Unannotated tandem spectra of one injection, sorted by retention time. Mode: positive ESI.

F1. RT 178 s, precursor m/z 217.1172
s (30-100%):
104.008	105.031	110.977	117.037	125.012	133.098	144.091	149.062	153.090	159.970	160.988	161.016	165.011	180.141	199.139	200.148	215.014	215.099	215.125

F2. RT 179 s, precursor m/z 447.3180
s (30-100%):
129.053	134.027	134.053	143.116	150.031	209.112	215.215	217.102	220.079	233.075	239.165	256.123	306.170	321.038	323.255	333.214	344.775	346.125	400.359	404.358	405.310	445.268

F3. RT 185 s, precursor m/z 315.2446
s (30-100%):
313.200
m (5-30%):
107.082	115.038	133.960	158.125	184.045	187.001	215.178	222.014	223.201	228.232	239.987	250.169	254.991	258.939	262.225	265.197	274.014	277.188	288.109	312.113	313.157

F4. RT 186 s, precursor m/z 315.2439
s (30-100%):
313.201
m (5-30%):
95.019	111.004	118.989	131.903	136.011	143.085	144.914	188.850	201.064	230.888	241.726	245.998	253.877	256.257	257.095	266.979	276.907	279.249	290.987	296.233	296.302

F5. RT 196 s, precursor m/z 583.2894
s (30-100%):
165.040	223.160	227.133	244.114	250.090	251.118	280.146	290.044	292.145	304.118	318.175	346.158	387.154	402.180	403.178	410.228	474.941	522.227	523.118	523.278	538.825	568.221

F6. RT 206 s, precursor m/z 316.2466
s (30-100%):
156.877	168.989	171.093	199.841	231.069	241.816	249.835	250.868	278.890	314.332

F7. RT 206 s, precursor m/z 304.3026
s (30-100%):
256.262
m (5-30%):
72.022	88.052	97.063	118.087	119.839	122.084	125.944	184.872	200.246	223.044	227.142	227.169	241.763	242.246	242.283	243.253	257.265	259.010	261.269	275.832	286.274

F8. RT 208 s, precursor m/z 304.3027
s (30-100%):
245.077	256.262
m (5-30%):
74.993	103.063	115.085	122.089	125.021	135.916	152.891	194.098	224.234	230.245	251.975	257.264	280.124	281.962	285.898	286.271	295.791	298.140	302.176	302.266

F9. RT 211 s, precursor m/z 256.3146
s (30-100%):
78.901	98.991	101.049	113.147	113.918	115.083	119.089	136.983	144.176	160.985	183.136	195.000	197.069	199.108	201.148	201.182	214.973	217.202	219.206	239.107	239.947	254.286

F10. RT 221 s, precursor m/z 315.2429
s (30-100%):
72.024	153.124	164.794	172.120	177.886	189.020	190.962	204.933	211.872	225.066	249.183	267.174	271.264	295.231	296.297	303.669	312.968	313.211	313.246

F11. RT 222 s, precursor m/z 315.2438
s (30-100%):
85.929	123.098	152.131	161.056	167.011	172.975	175.883	211.149	216.116	225.914	246.017	249.184	254.934	271.956	272.922	274.116	275.006	277.241	282.069	296.254	313.142	313.216

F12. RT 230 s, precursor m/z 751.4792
s (30-100%):
337.233	437.191
m (5-30%):
160.199	337.371	338.238	339.240	374.955	438.196	439.201	678.423	728.906
w (0-5%):
111.139	136.002	210.972	233.942	278.936	290.980	291.125	349.936	679.999	686.067	735.760

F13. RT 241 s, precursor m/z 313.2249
s (30-100%):
106.086	187.107	254.058
m (5-30%):
135.001	143.859	146.901	160.887	193.002	215.926	221.043	227.208	229.994	252.905	257.185	257.839	268.920	270.151	282.905	286.790	288.106	300.084	309.021

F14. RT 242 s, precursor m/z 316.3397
s (30-100%):
63.043	106.088	194.886	226.884	227.079	235.203	249.901	255.162	264.106	268.989	272.294	283.243	300.281	304.936	314.208

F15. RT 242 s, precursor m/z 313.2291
s (30-100%):
99.908	106.085	144.918	149.128	167.068	191.143	193.004	201.038	202.191	203.909	217.149	219.095	229.994	250.890	251.130	256.009	273.145	295.056	308.930	309.077	311.218

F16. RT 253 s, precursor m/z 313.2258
s (30-100%):
44.974	92.906	220.948	226.869	239.236	262.989	267.057	273.896	275.010	284.114	290.814	298.307	311.166

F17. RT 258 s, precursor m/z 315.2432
s (30-100%):
98.965	106.084	120.044	135.001	147.068	177.070	182.222	191.958	207.969	209.268	234.883	264.964	267.119	270.066	279.259	282.912	285.820	287.704	296.291	298.311	301.275	313.208

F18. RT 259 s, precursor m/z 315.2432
s (30-100%):
135.010	137.162	138.967	141.074	150.917	169.069	180.106	183.077	192.889	193.054	195.901	243.049	258.085	258.958	273.063	275.885	277.878	302.678	307.673	308.287	313.209	313.247

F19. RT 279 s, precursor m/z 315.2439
s (30-100%):
313.210
m (5-30%):
118.900	136.987	151.112	204.998	214.918	216.104	216.150	232.926	251.981	254.746	254.930	257.200	257.925	287.861	289.908	291.917	293.898	296.346	313.354

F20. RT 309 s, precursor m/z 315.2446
s (30-100%):
88.035	119.080	120.035	126.894	149.079	174.945	174.974	205.089	206.011	207.914	225.220	227.931	246.135	247.851	272.010	273.128	289.105	293.159	304.129	313.206	313.247	313.362

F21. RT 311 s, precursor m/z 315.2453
s (30-100%):
109.107	116.004	124.033	134.999	138.154	139.953	149.064	153.881	157.044	207.031	208.940	228.903	233.072	248.914	268.114	277.135	291.879	296.339	313.161	313.210	313.230	313.285

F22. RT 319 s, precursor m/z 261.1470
s (30-100%):
112.990	143.998	189.085	195.959	223.977	231.214	236.952	239.993	243.085	245.093	259.035	259.083	259.115	259.201	259.278

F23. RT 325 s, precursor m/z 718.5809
s (30-100%):
577.519	578.524
m (5-30%):
95.087	96.087	247.235	283.280	295.261	339.285	350.968	401.880	409.212	413.170	542.673	570.111	570.885	575.504	576.107	576.967	579.512	580.941	615.803	685.405

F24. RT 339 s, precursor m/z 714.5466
s (30-100%):
577.519
m (5-30%):
94.932	120.963	123.114	137.131	158.965	222.242	224.937	279.272	315.175	363.216	371.165	412.948	440.376	472.831	551.548	565.815	576.519	578.522	591.897	621.822	638.805

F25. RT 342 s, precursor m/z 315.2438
s (30-100%):
129.990	177.054	193.926	211.175	225.119	243.237	263.092	269.243	296.325	302.103	310.986	313.211	313.352
m (5-30%):
144.933	153.154	159.118	171.989	175.061	250.905	253.199	267.151	276.036

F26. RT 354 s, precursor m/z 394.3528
s (30-100%):
65.020	116.889	131.910	139.965	149.026	161.016	198.112	230.023	236.970	283.772	304.928	312.008	329.849	335.324	351.165	354.907	358.658	371.238	372.205	373.250	392.270	392.369

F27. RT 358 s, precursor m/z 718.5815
s (30-100%):
577.519
m (5-30%):
265.252	313.271	578.522	579.526	714.510
w (0-5%):
109.101	120.966	126.091	174.961	282.278	283.280	302.951	307.145	354.892	505.901	537.245	552.501	575.062	580.520	582.832	626.803

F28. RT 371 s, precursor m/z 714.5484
s (30-100%):
577.516
m (5-30%):
109.096	135.003	135.128	239.235	265.138	265.246	275.950	282.272	301.128	309.216	440.881	441.290	480.304	552.495	573.483	577.191	578.520	598.692	644.427	672.469	683.748

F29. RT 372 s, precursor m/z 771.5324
s (30-100%):
121.116	195.002	243.914	270.972	296.952	315.168	352.889	414.906	425.793	494.248	498.904	531.496	545.880	575.500	605.585	613.962	637.788	704.030	704.268	704.595	768.534	769.497

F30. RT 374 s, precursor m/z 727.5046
s (30-100%):
77.019	138.165	184.068	184.101	243.119	249.018	313.982	323.312	338.962	414.951	445.228	512.838	539.160	549.484	580.945	593.519	599.301	605.811	621.791	621.920	635.895	662.841

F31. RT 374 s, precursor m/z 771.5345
s (30-100%):
135.001	158.962	276.171	287.156	309.850	339.171	386.229	414.801	539.816	540.598	575.491	622.967	689.060	697.079	701.435	728.228	728.969	767.529	767.685	769.163	769.496

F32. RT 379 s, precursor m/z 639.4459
s (30-100%):
95.062	186.085	270.972	287.150	335.262	347.169	367.041	369.225	375.201	409.796	414.247	463.969	525.902	533.820	555.296	562.861	574.447	620.755	621.832	634.402	636.313	637.406

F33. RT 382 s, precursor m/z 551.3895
s (30-100%):
137.131	155.108	158.959	196.065	199.096	291.869	301.136	376.976	381.194	384.094	385.866	397.243	401.243	439.771	458.994	471.749	520.041	524.092	526.988	536.992	543.438	546.815

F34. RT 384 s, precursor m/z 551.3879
s (30-100%):
121.099	122.069	158.970	186.087	209.112	288.916	331.209	372.904	378.755	415.990	433.813	443.329	445.104	446.804	465.248	465.354	482.038	503.180	507.308	527.770	548.403	549.495

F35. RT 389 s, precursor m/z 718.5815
s (30-100%):
577.519	578.521
m (5-30%):
339.289	579.524
w (0-5%):
123.118	151.151	270.975	308.294	465.800	552.502	575.500	577.373	645.362	716.504

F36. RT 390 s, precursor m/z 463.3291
s (30-100%):
111.019	140.134	186.101	188.069	199.085	327.936	335.134	337.160	435.226	445.102	456.962

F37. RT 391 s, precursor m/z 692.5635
s (30-100%):
551.503	552.510
m (5-30%):
109.099	174.953	282.280	283.281	314.282	553.509	585.360
w (0-5%):
95.087	97.100	111.114	137.136	263.883	279.242	316.862	436.306	443.705	549.181	551.225	551.449	576.728

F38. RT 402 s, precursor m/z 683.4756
s (30-100%):
158.962	190.967	239.969	419.882	420.220	432.905	503.831	537.245	548.868	597.933	599.905	634.226

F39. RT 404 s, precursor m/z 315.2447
s (30-100%):
95.911	121.104	149.870	170.162	197.119	203.035	209.916	212.098	227.040	245.240	254.156	257.188	280.920	289.051	293.915	296.239	313.010	313.070	313.165	313.206	313.231	313.262

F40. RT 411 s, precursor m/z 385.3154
s (30-100%):
135.001	153.030	181.157	192.957	195.121	198.109	250.952	265.148	302.103	323.362	362.939	383.275

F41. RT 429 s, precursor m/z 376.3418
s (30-100%):
120.948	151.146	179.974	192.963	215.998	243.020	288.112	294.018	295.757	301.243	308.909	309.203	334.181	355.054	356.795	373.270	374.309

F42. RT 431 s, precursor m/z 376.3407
s (30-100%):
128.951	135.001	136.929	179.093	179.117	179.978	190.964	192.954	221.853	261.130	281.911	319.905	331.194	331.886	338.076	339.226	340.176	353.713	363.945	374.350

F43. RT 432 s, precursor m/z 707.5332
s (30-100%):
148.119	149.030	167.979	247.200	270.975	294.280	313.295	334.886	340.139	355.215	397.243	402.256	413.263	456.844	563.182	563.483	641.240	659.925	663.487	703.946	704.514	705.568

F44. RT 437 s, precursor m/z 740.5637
s (30-100%):
164.010	577.521	599.500
m (5-30%):
120.966	135.133	195.004	238.061	301.205	317.195	339.281	395.065	459.237	465.878	551.513	578.529	579.517	600.505	603.544	604.535	697.488	730.077	737.510

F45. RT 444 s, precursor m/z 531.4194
s (30-100%):
130.038	133.084	153.124	189.135	228.980	300.898	343.221	366.233	389.124	391.325	458.504	458.964	462.179	463.198	465.770	472.311	483.122	495.254	501.298	506.921	528.354	528.422

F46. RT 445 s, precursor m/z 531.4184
s (30-100%):
133.087	149.135	255.209	260.850	263.159	281.183	303.193	308.003	333.141	348.883	353.017	361.209	375.239	378.746	396.934	431.056	432.247	432.975	489.338	496.276	529.309	529.809

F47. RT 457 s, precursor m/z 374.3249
s (30-100%):
133.092	160.161	243.895	246.875	258.232	261.139	261.973	317.184	332.713	354.289	367.003	371.272	372.203	372.296	372.350

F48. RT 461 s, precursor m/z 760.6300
s (30-100%):
184.074	758.565
m (5-30%):
120.968	125.003	157.985	167.979	185.078	198.973	300.004	301.215	393.228	415.216	441.236	459.215	470.739	512.825	589.519	590.529	591.524	707.731	719.589	757.477

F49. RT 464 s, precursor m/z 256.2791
s (30-100%):
91.947	111.038	153.952	158.922	160.141	161.051	176.076	177.165	189.102	197.111	213.921	236.936	245.779	251.094	254.320

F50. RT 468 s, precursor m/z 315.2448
s (30-100%):
112.992	153.862	226.144	239.122	284.959	290.064	291.849	295.189	296.192	296.335	313.216	313.256

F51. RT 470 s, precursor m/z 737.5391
s (30-100%):
135.112	164.010	184.069	301.205	378.339	577.513	578.521	599.491
m (5-30%):
85.016	95.083	120.968	121.101	123.067	200.979	239.239	242.989	265.250	380.323	459.250	592.565	598.849	723.330

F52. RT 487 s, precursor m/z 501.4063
s (30-100%):
174.023	184.882	187.050	192.958	226.952	227.952	265.988	276.083	331.129	354.267	359.205	367.198	378.744	384.044	388.297	420.882	447.091	447.373	463.978	482.773	498.308	499.243

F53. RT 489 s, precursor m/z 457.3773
s (30-100%):
106.078	169.095	251.180	293.176	312.926	315.140	331.220	339.219	340.239	351.860	403.210	450.839	455.316

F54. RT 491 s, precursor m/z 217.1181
s (30-100%):
51.996	129.064	138.147	158.892	160.085	183.912	188.069	197.930	199.082	200.153	215.099	215.122

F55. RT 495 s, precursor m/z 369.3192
s (30-100%):
85.995	110.105	141.904	145.103	168.989	215.154	216.923	241.203	244.922	248.852	255.273	267.938	270.864	275.029	285.178	286.288	297.185	309.196	314.363	346.232	351.128	367.323

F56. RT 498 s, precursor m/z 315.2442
s (30-100%):
119.085	143.106	184.101	266.173	277.155	313.203
m (5-30%):
192.910	257.104	257.181	275.990	296.294	313.236

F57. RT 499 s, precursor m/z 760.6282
s (30-100%):
184.075	758.569
m (5-30%):
136.122	153.122	167.976	172.141	177.160	185.081	187.006	311.067	329.206	415.219	436.922	444.901	474.927	506.260	523.122	590.512	592.541	757.461	758.392	758.798

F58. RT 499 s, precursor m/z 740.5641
s (30-100%):
164.007	195.001	577.515	603.536	737.486	738.499
m (5-30%):
109.101	111.113	120.966	165.027	270.988	339.321	376.316	415.226	532.736	578.529	599.510	600.502	602.853	709.522	736.482	738.572

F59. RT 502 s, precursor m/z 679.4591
s (30-100%):
161.021	184.904	226.950	236.939	239.239	317.000	340.855	379.243	400.912	401.239	406.959	415.272	428.871	430.913	449.180	476.237	483.310	611.673	613.057	639.831	676.372	677.371

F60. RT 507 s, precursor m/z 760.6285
s (30-100%):
184.073
m (5-30%):
124.997	129.005	129.055	145.115	166.062	185.989	194.111	212.974	300.956	350.201	401.255	415.223	441.241	460.872	480.243	566.469	577.521	589.520	719.451	757.475	758.566

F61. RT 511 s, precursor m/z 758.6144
s (30-100%):
184.073
m (5-30%):
49.906	124.999	146.979	163.891	164.937	185.077	216.920	354.274	362.921	437.205	498.962	537.305	577.517	585.722	608.184	624.862	647.858	695.453	737.455	755.464	755.559

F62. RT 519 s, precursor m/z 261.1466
s (30-100%):
49.944	117.123	135.006	144.897	167.101	175.069	193.206	198.964	206.889	208.905	217.140	226.938	233.181	242.153	259.114	259.163

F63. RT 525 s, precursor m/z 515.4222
s (30-100%):
135.003	161.956	184.890	261.139	279.155	351.191	352.128	367.937	369.794	378.750	473.293	482.308	485.293	499.895	507.128	507.845	513.345
m (5-30%):
246.947	512.248	513.249

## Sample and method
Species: Pseudomonas
Acquired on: maXis
Preparation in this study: Bacterial cultures extracted with ethyl acetate or methanol; LC-MS on a maXis qTOF.
Sample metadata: extract: methanol
Study: Pseudomonas Isolates HumanLung CF
